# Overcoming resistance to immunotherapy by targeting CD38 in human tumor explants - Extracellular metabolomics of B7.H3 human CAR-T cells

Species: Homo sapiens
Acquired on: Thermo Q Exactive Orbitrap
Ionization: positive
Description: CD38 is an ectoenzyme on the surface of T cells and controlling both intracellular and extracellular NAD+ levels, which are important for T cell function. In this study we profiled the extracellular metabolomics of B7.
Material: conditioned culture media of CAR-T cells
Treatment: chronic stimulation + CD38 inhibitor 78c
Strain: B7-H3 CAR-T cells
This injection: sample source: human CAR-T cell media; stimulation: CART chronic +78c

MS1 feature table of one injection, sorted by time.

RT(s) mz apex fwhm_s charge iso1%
862 149.023 6.3e5 207 - -
862 116.082 2.9e5 27 - -
864 124.087 7.4e5 313 - -
864 253.096 6.0e5 28 - -
865 109.101 4.6e5 208 - -
867 112.087 1.3e6 134 - -
870 190.132 2.1e5 24 - -
875 144.113 3.2e5 18 - -
875 146.980 2.4e5 204 - -
875 142.948 2.2e5 131 - -
877 169.134 2.6e5 209 - -
877 304.899 2.5e5 186 - -
877 382.877 2.1e5 177 - -
878 322.910 3.2e5 188 - -
879 175.182 2.5e5 13 - -
882 235.093 3.8e5 25 - -
884 175.113 8.2e5 19 - -
885 272.113 2.2e5 78 - -
886 128.071 1.9e6 179 - -
886 276.196 2.4e5 206 - -
886 149.071 2.1e5 217 - -
891 337.172 6.1e5 175 1 14
891 212.151 4.3e5 40 - -
891 187.144 3.2e5 206 - -
891 250.140 3.0e5 27 - -
892 170.081 2.2e5 7 - -
906 147.077 8.1e5 84 - -
913 156.077 2.0e6 182 - -
913 166.098 2.6e5 216 - -
913 290.269 2.3e5 213 - -
925 104.071 2.3e6 179 - -
925 88.076 1.0e6 208 - -
925 257.933 9.8e5 19 - -
925 190.108 8.8e5 186 - -
925 89.071 8.2e5 27 - -
925 133.105 4.8e5 187 - -
925 262.888 4.6e5 19 - -
925 128.107 3.9e5 202 - -
925 173.137 2.6e5 195 - -
926 130.050 5.5e5 159 - -
926 166.071 2.3e5 108 - -
929 284.870 3.2e5 18 - -
930 114.091 2.0e6 197 1 8
930 155.107 3.3e5 202 1 12
930 198.113 2.1e5 211 - -
932 194.118 5.6e5 207 - -
939 119.082 1.1e6 26 - -
951 241.155 2.8e5 187 - -
951 236.124 2.1e5 26 - -
953 367.182 6.9e5 64 - -
961 171.149 2.7e5 221 - -
963 284.197 4.3e5 158 - -
963 226.180 2.2e5 187 - -
966 173.117 2.2e5 187 - -
976 170.118 2.6e5 208 - -
978 123.055 2.2e5 230 - -
979 151.601 4.4e5 23 - -
979 154.045 2.1e5 210 - -
990 290.123 1.0e6 200 - -
990 152.047 6.5e5 206 - -
990 74.097 5.9e5 219 - -
990 176.092 3.1e5 186 - -
990 146.154 2.1e5 208 - -
991 176.103 4.3e5 25 - -
993 168.138 5.5e5 202 - -
994 158.154 4.8e5 215 - -
994 351.938 2.8e5 175 - -
996 400.888 2.6e5 183 - -
1016 261.121 3.8e5 161 - -
1018 163.071 7.3e5 25 - -
1042 119.040 2.8e5 108 - -
1042 344.892 2.0e5 80 - -
1043 197.017 2.7e5 178 - -
1043 146.165 2.5e5 56 - -
1043 198.001 2.5e5 155 - -
1045 143.040 1.0e6 141 - -
1045 374.904 4.2e5 102 - -
1045 296.926 2.8e5 43 - -
1045 244.933 2.7e5 192 - -
1045 266.915 2.1e5 45 - -
1046 148.061 2.4e5 163 - -
1047 135.077 3.1e5 23 - -
1049 186.944 2.1e5 48 - -
1054 250.178 3.2e5 20 - -
1057 194.115 1.3e6 14 1 10
1058 600.284 2.0e5 25 - -
1059 140.972 6.0e5 21 - -
1059 526.236 4.8e5 32 - -
1059 544.247 3.4e5 32 - -
1060 582.273 9.2e5 16 1 22
1061 484.895 2.8e5 20 - -
1062 292.142 2.5e5 146 - -
1062 292.876 2.0e5 6 - -
1063 166.975 2.4e5 11 - -
1065 128.969 5.2e5 8 - -
1066 128.993 1.6e6 9 - -
1066 128.937 5.3e5 22 - -
1066 104.008 4.5e5 21 - -
1066 209.973 3.9e5 21 - -
1066 226.905 2.2e5 8 - -
